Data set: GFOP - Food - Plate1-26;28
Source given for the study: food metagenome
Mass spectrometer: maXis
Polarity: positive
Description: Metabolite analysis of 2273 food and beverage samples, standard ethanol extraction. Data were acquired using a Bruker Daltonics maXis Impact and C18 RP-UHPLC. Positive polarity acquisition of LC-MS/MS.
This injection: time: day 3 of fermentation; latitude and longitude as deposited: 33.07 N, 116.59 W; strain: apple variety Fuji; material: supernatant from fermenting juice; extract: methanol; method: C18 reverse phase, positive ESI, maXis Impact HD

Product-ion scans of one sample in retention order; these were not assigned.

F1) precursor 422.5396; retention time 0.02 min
376.514 Th / 171
318.494 Th / 167
317.497 Th / 203
307.491 Th / 160
297.489 Th / 263
167.022 Th / 394
149.012 Th / 999
131.001 Th / 637

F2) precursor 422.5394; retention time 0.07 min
167.023 Th / 629
149.011 Th / 999
131.002 Th / 974
112.990 Th / 181

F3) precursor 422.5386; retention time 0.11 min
167.022 Th / 604
149.013 Th / 999
131.001 Th / 882
98.975 Th / 210

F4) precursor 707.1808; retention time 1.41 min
365.088 Th / 68
341.064 Th / 23
313.068 Th / 154
297.059 Th / 26
296.063 Th / 215
295.060 Th / 999
269.078 Th / 86
251.070 Th / 23
243.067 Th / 46
231.027 Th / 20
160.054 Th / 20
157.053 Th / 22

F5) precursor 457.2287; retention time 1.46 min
455.151 Th / 999
455.063 Th / 63
385.082 Th / 58
368.074 Th / 88
367.070 Th / 461
307.052 Th / 68
283.047 Th / 49
274.065 Th / 57
241.038 Th / 49
233.085 Th / 53
223.031 Th / 53
200.041 Th / 59
193.044 Th / 61
173.052 Th / 47
163.136 Th / 64
145.121 Th / 165
127.113 Th / 115
127.040 Th / 67
109.102 Th / 264

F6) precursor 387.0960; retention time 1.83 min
313.057 Th / 154
295.047 Th / 57
251.063 Th / 48
249.072 Th / 125
227.078 Th / 44
206.068 Th / 56
205.067 Th / 130
203.050 Th / 55
199.114 Th / 66
191.039 Th / 48
167.023 Th / 494
158.997 Th / 44
149.012 Th / 999
145.028 Th / 46
131.001 Th / 830
119.002 Th / 67
112.990 Th / 58

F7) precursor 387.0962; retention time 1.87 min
313.061 Th / 78
310.101 Th / 41
309.101 Th / 114
295.050 Th / 42
291.093 Th / 51
258.076 Th / 44
249.070 Th / 399
236.084 Th / 47
227.074 Th / 172
206.071 Th / 55
205.069 Th / 80
199.113 Th / 64
197.064 Th / 50
177.008 Th / 90
167.023 Th / 419
158.995 Th / 51
149.012 Th / 999
131.001 Th / 463
119.002 Th / 76
116.986 Th / 82
100.992 Th / 58
98.976 Th / 73

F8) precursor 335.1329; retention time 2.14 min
323.064 Th / 60
321.045 Th / 54
309.050 Th / 103
291.043 Th / 83
285.052 Th / 41
267.036 Th / 127
231.014 Th / 54
215.056 Th / 41
167.022 Th / 41
164.040 Th / 100
163.038 Th / 999
159.100 Th / 95
159.030 Th / 78
149.011 Th / 65
145.026 Th / 64
141.017 Th / 62
135.044 Th / 180
130.995 Th / 51
113.023 Th / 110
101.024 Th / 74
85.029 Th / 89
73.027 Th / 75

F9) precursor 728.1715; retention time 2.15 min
586.120 Th / 22
585.113 Th / 61
551.627 Th / 22
551.124 Th / 30
429.070 Th / 49
411.061 Th / 27
378.088 Th / 129
377.085 Th / 999
375.126 Th / 107
374.076 Th / 98
359.072 Th / 21
355.101 Th / 76
215.052 Th / 31
164.041 Th / 67
163.038 Th / 740

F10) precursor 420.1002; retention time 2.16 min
411.059 Th / 81
405.073 Th / 33
393.047 Th / 31
299.112 Th / 29
273.028 Th / 115
267.038 Th / 57
255.017 Th / 30
250.054 Th / 91
249.029 Th / 60
237.008 Th / 34
231.017 Th / 44
213.008 Th / 25
203.022 Th / 29
187.028 Th / 29
170.996 Th / 27
164.042 Th / 93
163.039 Th / 999
162.036 Th / 38
161.011 Th / 34
145.028 Th / 119
135.044 Th / 130
117.032 Th / 29

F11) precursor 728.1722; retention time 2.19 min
585.115 Th / 52
567.099 Th / 26
551.621 Th / 21
551.123 Th / 30
429.072 Th / 51
411.057 Th / 36
393.048 Th / 22
378.087 Th / 126
377.084 Th / 999
375.128 Th / 34
375.089 Th / 21
374.075 Th / 111
355.104 Th / 87
215.052 Th / 33
164.040 Th / 84
163.038 Th / 916
135.043 Th / 26

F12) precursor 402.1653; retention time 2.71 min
395.067 Th / 41
305.053 Th / 33
273.135 Th / 39
267.035 Th / 54
257.034 Th / 154
219.015 Th / 37
161.015 Th / 50
147.044 Th / 999
145.049 Th / 104
133.051 Th / 39
119.047 Th / 88
115.038 Th / 42
85.028 Th / 80

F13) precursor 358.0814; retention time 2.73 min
257.034 Th / 58
249.024 Th / 42
215.055 Th / 95
197.116 Th / 175
197.043 Th / 96
195.033 Th / 65
179.106 Th / 119
177.054 Th / 449
149.058 Th / 45
148.046 Th / 152
147.043 Th / 999
145.029 Th / 233
137.059 Th / 45
119.048 Th / 184
112.995 Th / 40
98.975 Th / 44
91.052 Th / 61

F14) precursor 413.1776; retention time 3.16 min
413.178 Th / 999
411.199 Th / 268
395.172 Th / 60
252.130 Th / 55
251.124 Th / 172
249.027 Th / 60
203.053 Th / 276
163.039 Th / 83
120.079 Th / 60

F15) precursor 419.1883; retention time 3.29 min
419.189 Th / 999
417.279 Th / 33
365.145 Th / 143
321.123 Th / 67
309.078 Th / 23
287.143 Th / 37
255.064 Th / 29
237.028 Th / 42
236.089 Th / 25
219.018 Th / 50
201.007 Th / 26
195.018 Th / 24
194.047 Th / 22
192.081 Th / 32
183.079 Th / 27
177.005 Th / 25
149.097 Th / 20
145.046 Th / 24
131.000 Th / 21
121.101 Th / 34
116.985 Th / 22
85.031 Th / 19

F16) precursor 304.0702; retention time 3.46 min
295.024 Th / 201
285.041 Th / 266
274.047 Th / 177
261.031 Th / 275
243.017 Th / 834
237.025 Th / 174
229.048 Th / 787
225.007 Th / 545
219.018 Th / 194
206.994 Th / 195
202.109 Th / 170
201.054 Th / 191
201.006 Th / 213
183.028 Th / 174
165.016 Th / 238
153.017 Th / 713
147.042 Th / 151
145.048 Th / 152
137.024 Th / 394
108.051 Th / 183
107.049 Th / 999
79.056 Th / 152

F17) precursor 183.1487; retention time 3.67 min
167.022 Th / 97
153.008 Th / 57
149.011 Th / 109
131.001 Th / 94
120.061 Th / 52
112.989 Th / 63
112.027 Th / 112
98.974 Th / 95
93.021 Th / 205
73.086 Th / 93
72.082 Th / 999

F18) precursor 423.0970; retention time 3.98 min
423.096 Th / 419
393.966 Th / 259
286.045 Th / 186
277.102 Th / 189
268.031 Th / 268
265.055 Th / 198
239.038 Th / 256
223.047 Th / 177
223.017 Th / 184
220.061 Th / 999
218.023 Th / 240
205.040 Th / 184
204.066 Th / 377
167.022 Th / 482
156.077 Th / 876
149.011 Th / 901
131.000 Th / 771
108.043 Th / 228

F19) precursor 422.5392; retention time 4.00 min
202.108 Th / 271
167.021 Th / 616
156.076 Th / 216
149.011 Th / 999
131.002 Th / 485
112.992 Th / 218

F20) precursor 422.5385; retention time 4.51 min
331.960 Th / 133
278.132 Th / 131
277.131 Th / 999
259.119 Th / 351
241.120 Th / 133
239.042 Th / 128
223.052 Th / 168
202.107 Th / 168
191.033 Th / 173
167.023 Th / 347
149.011 Th / 701
145.050 Th / 135
131.001 Th / 407

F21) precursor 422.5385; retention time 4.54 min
393.961 Th / 193
387.126 Th / 184
285.102 Th / 207
223.047 Th / 347
221.035 Th / 239
207.020 Th / 239
202.105 Th / 179
167.021 Th / 425
149.012 Th / 717
131.001 Th / 999

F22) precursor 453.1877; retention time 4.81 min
453.189 Th / 999
273.148 Th / 34
225.993 Th / 21
219.015 Th / 29
203.051 Th / 23
201.007 Th / 24
200.043 Th / 111
177.008 Th / 31

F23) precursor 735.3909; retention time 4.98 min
644.010 Th / 97
622.022 Th / 54
557.341 Th / 66
556.331 Th / 219
555.331 Th / 608
205.068 Th / 582
203.051 Th / 999
151.011 Th / 57

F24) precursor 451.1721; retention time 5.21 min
451.173 Th / 999
279.038 Th / 30
234.996 Th / 30
201.052 Th / 28
200.043 Th / 69
191.038 Th / 113
135.077 Th / 27

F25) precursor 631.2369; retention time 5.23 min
454.193 Th / 35
453.185 Th / 165
452.176 Th / 256
451.172 Th / 999

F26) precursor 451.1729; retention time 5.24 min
451.173 Th / 999
317.095 Th / 16
219.018 Th / 17
209.052 Th / 16
200.046 Th / 23
191.038 Th / 35
149.013 Th / 22
145.051 Th / 20
135.077 Th / 21
119.085 Th / 15

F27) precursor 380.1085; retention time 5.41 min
237.028 Th / 58
219.018 Th / 55
209.048 Th / 130
203.052 Th / 805
202.056 Th / 112
201.051 Th / 351
200.044 Th / 999
192.048 Th / 171
191.039 Th / 341
189.007 Th / 69
182.035 Th / 112
171.044 Th / 69
170.995 Th / 53
170.035 Th / 107
165.044 Th / 53
164.034 Th / 164
161.031 Th / 64
156.036 Th / 193
155.028 Th / 299
150.036 Th / 68
129.031 Th / 85
127.039 Th / 65

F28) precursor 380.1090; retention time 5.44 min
239.046 Th / 59
209.051 Th / 68
207.016 Th / 55
203.053 Th / 728
202.059 Th / 149
201.051 Th / 397
200.043 Th / 999
192.046 Th / 193
191.039 Th / 379
189.008 Th / 67
171.040 Th / 82
170.032 Th / 62
164.034 Th / 119
162.035 Th / 58
161.027 Th / 60
158.998 Th / 50
156.036 Th / 95
155.029 Th / 233
146.026 Th / 56
145.049 Th / 53
138.037 Th / 53
129.031 Th / 55

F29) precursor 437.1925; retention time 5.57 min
437.193 Th / 999
403.110 Th / 24
281.054 Th / 63
279.036 Th / 20
275.016 Th / 25
257.053 Th / 79
257.007 Th / 23
255.037 Th / 28
249.027 Th / 37
239.043 Th / 170
237.028 Th / 68
221.036 Th / 41
220.019 Th / 24
219.016 Th / 100
207.019 Th / 19
191.018 Th / 23
189.005 Th / 99
177.006 Th / 68
170.994 Th / 45
158.999 Th / 27
110.975 Th / 22
98.976 Th / 35

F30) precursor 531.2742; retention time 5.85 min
439.195 Th / 44
438.197 Th / 271
437.192 Th / 999
437.119 Th / 28
135.081 Th / 107
133.065 Th / 28
119.085 Th / 201
118.086 Th / 372

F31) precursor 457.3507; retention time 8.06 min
457.349 Th / 999
200.548 Th / 48
200.043 Th / 70

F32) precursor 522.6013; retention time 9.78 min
522.598 Th / 999
381.332 Th / 72
365.104 Th / 66
205.068 Th / 51
203.053 Th / 135

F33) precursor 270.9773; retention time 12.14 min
269.162 Th / 51
231.127 Th / 45
230.137 Th / 145
214.100 Th / 43
213.113 Th / 51
190.990 Th / 44
187.097 Th / 52
158.192 Th / 82
148.086 Th / 118
135.003 Th / 999
132.987 Th / 66

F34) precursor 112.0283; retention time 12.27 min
108.959 Th / 502
107.013 Th / 395
106.015 Th / 414
102.955 Th / 395
101.947 Th / 556
99.946 Th / 828
97.010 Th / 843
96.011 Th / 487
93.021 Th / 926
90.947 Th / 770
89.002 Th / 400
88.004 Th / 585
84.013 Th / 429
72.939 Th / 721
59.932 Th / 999
56.967 Th / 434

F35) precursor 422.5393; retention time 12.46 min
265.918 Th / 196
251.896 Th / 173
247.907 Th / 132
202.109 Th / 179
167.022 Th / 446
149.010 Th / 999
131.003 Th / 608
116.984 Th / 144
98.978 Th / 144

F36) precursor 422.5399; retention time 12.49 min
309.944 Th / 141
285.990 Th / 139
247.907 Th / 153
233.971 Th / 139
167.022 Th / 433
149.013 Th / 999
131.001 Th / 890
